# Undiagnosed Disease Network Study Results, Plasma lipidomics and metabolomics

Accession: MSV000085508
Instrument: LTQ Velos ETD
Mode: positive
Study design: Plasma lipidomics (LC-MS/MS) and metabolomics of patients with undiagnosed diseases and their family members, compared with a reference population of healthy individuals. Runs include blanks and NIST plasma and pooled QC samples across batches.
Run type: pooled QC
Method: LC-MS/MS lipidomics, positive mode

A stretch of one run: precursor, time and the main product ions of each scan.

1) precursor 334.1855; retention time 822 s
Intense [above 20% of base peak] | 101.0251 115.1133 171.1329 316.1333 317.1308
Moderate [5-20%] | 99.0822 111.0978 113.0245 157.0044 167.2148 169.0465 187.2004 204.1988 299.1225

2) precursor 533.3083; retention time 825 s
Intense [above 20% of base peak] | 473.2765 515.3293 516.3282 524.8306
Moderate [5-20%] | 343.1470 389.3378 403.1985 445.3540 471.3106 475.3299 487.5143 489.3534 497.4652 498.3592

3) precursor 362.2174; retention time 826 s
Intense [above 20% of base peak] | 99.0574 344.3097 345.1949 362.2211
Moderate [5-20%] | 101.1352 111.1211 113.0347 139.1467 157.1516 181.1618 302.1878 303.0518 327.1882 343.1660

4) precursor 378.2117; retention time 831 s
Intense [above 20% of base peak] | 97.0802 99.0479 113.0412 115.0470 123.1507 141.1501 157.0561 248.2466 360.2614 361.3078
Moderate [5-20%] | 101.0670 155.1631 318.2788 343.1974

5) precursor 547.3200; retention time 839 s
Intense [above 20% of base peak] | 417.4014 487.2427 489.3282 529.5065 530.3743
Moderate [5-20%] | 435.3657 459.4241 470.5387 471.4486 503.3437 511.4760 512.3398 528.5406 538.7291

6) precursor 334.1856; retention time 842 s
Intense [above 20% of base peak] | 101.0991 115.1026 149.0880 169.1459 171.1434 316.2082 317.1441
Moderate [5-20%] | 99.0523 109.1331 167.1407 215.1901 274.2906 299.2350 306.2589

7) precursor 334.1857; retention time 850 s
Intense [above 20% of base peak] | 101.1197 149.0844 169.1226 316.2307 317.1827
Moderate [5-20%] | 97.1148 99.1378 109.0542 113.0512 115.1169 123.1557 171.1452 215.1584 274.1683

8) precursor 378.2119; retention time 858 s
Intense [above 20% of base peak] | 96.1319 97.1310 99.0590 113.0729 114.1501 115.0747 123.1566 141.1036 157.0251 248.1343 318.1861 359.3516 360.2451 361.2052

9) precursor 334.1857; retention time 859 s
Intense [above 20% of base peak] | 97.1070 99.0894 101.0697 113.0972 169.0949 171.1400 299.1647 316.2563 317.1627
Moderate [5-20%] | 149.0818 157.0150 167.0262 215.1808 274.2085

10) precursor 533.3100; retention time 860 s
Intense [above 20% of base peak] | 473.2312 475.2548 515.3295 516.3427 524.8089
Moderate [5-20%] | 327.2884 403.1766 445.3650 457.2752 487.4111 489.2460 497.3187 498.3263 525.4583

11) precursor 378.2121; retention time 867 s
Intense [above 20% of base peak] | 97.1257 99.1114 101.1234 113.1492 115.1304 123.0680 138.9676 141.1037 157.1057 248.1829 318.2437 343.1720 360.2707 361.2500

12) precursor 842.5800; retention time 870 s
Intense [above 20% of base peak] | 624.4033 712.5208 754.6291 766.5187 781.7241 782.6776 783.6877 784.6364 798.4103 807.5393 823.9479 824.7484 825.6099 833.8973

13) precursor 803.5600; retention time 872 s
Intense [above 20% of base peak] | 219.1741 220.1775
Moderate [5-20%] | 184.0731 221.1808
Faint [below 5%] | 155.9516 178.1757 181.1302 244.0591 363.1472 435.9538 539.2181 670.1093 688.8973 712.8113

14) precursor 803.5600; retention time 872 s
Intense [above 20% of base peak] | 219.1902 220.1720 786.4354
Moderate [5-20%] | 203.2064 204.1220 221.2321 729.5737 730.5665 785.0566
Faint [below 5%] | 505.2221 561.3906 562.3913 673.4199 783.7491

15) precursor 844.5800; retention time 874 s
Intense [above 20% of base peak] | 184.1216 264.2921 502.6025 520.6406 525.4969 598.3117 724.4318 770.4830 781.4920 784.7112 785.6783 800.4197 826.6266 827.4794

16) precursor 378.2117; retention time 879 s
Intense [above 20% of base peak] | 99.0850 113.0758 115.0585 141.1609 157.0651 247.9679 360.2928 361.2503
Moderate [5-20%] | 109.1105 111.1262 142.1385 290.2133 343.2422 359.3126

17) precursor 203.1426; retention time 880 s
Intense [above 20% of base peak] | 133.1635 143.0165 161.1186 161.9900 175.2200 185.0247
Moderate [5-20%] | 81.1113 145.1400 147.1738 157.1962
Faint [below 5%] | 115.0508 167.1396

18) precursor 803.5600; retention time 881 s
Intense [above 20% of base peak] | 184.0732 219.1743 220.1776
Moderate [5-20%] | 185.0779 221.1810 656.8316
Faint [below 5%] | 137.0572 151.9446 399.2092 434.9678 487.6775 670.1353 678.5474 690.8223

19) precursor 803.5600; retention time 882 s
Intense [above 20% of base peak] | 219.1321 220.1403 221.1199 785.8531 786.5170
Moderate [5-20%] | 729.6636 730.5358 784.9579
Faint [below 5%] | 184.0462 203.1236 204.1855 561.2864 617.3932 673.3066

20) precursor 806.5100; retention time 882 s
Intense [above 20% of base peak] | 370.1766 588.4161
Moderate [5-20%] | 241.1815 589.4332
Faint [below 5%] | 676.5090 788.7374 789.7286

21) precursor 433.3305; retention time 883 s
Intense [above 20% of base peak] | 85.1203 127.1133 141.1119 275.1007 289.1114 293.1843 307.1821 415.2925 416.2408
Moderate [5-20%] | 149.0779 320.8685 373.2550 375.2922
Faint [below 5%] | 287.3149

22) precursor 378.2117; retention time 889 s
Intense [above 20% of base peak] | 97.1249 99.0502 111.0869 113.0675 115.0159 141.1334 157.1006 248.2173 318.1577 343.1551 360.3948 361.1745
Moderate [5-20%] | 123.1303 137.1042

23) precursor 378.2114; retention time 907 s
Intense [above 20% of base peak] | 97.1154 99.0012 101.1213 111.1363 113.0765 115.1261 123.1356 141.1546 157.1087 248.1454 318.2195 360.2665 361.1919
Moderate [5-20%] | 343.2873

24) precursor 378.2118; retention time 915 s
Intense [above 20% of base peak] | 99.0629 101.0680 111.0962 113.0510 115.0810 123.1438 141.1852 142.1293 157.0988 248.2590 318.3037 343.2460 360.3574 361.2966

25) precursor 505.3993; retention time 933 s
Intense [above 20% of base peak] | 487.4614 505.4026
Moderate [5-20%] | 417.4638 445.3127 447.3681 461.4198 488.3924 497.0235
Faint [below 5%] | 332.2339 337.3492 375.2740 391.2665 429.3714 469.5640

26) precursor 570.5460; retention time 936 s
Intense [above 20% of base peak] | 225.1784 272.2863 553.4181
Moderate [5-20%] | 135.0899 254.2774 328.3338 371.1751 496.5773 552.4463

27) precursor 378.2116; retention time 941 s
Intense [above 20% of base peak] | 111.0863 113.0207 115.1134 123.0760 157.0178 248.1022 343.2598 360.1764 361.2541
Moderate [5-20%] | 95.0769 101.0365 159.0447 171.1988 318.0566

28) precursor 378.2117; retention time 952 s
Intense [above 20% of base peak] | 95.0782 99.0617 101.1079 111.1155 113.1211 115.0887 123.1573 157.1207 248.2049 318.2848 343.2959 360.2960 361.1779
Moderate [5-20%] | 137.0873

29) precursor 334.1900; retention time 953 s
Intense [above 20% of base peak] | 97.1282 99.0707 101.1281 113.1357 149.0713 157.1106 169.0156 215.1772 299.1575 316.1723 317.1524
Moderate [5-20%] | 115.0563 167.0848 171.1232

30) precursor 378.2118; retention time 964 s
Intense [above 20% of base peak] | 97.0974 99.0711 101.1193 113.1020 115.0749 141.1125 157.0744 248.1169 343.2278 359.7039 360.3524 361.2804
Moderate [5-20%] | 111.0578 320.2819
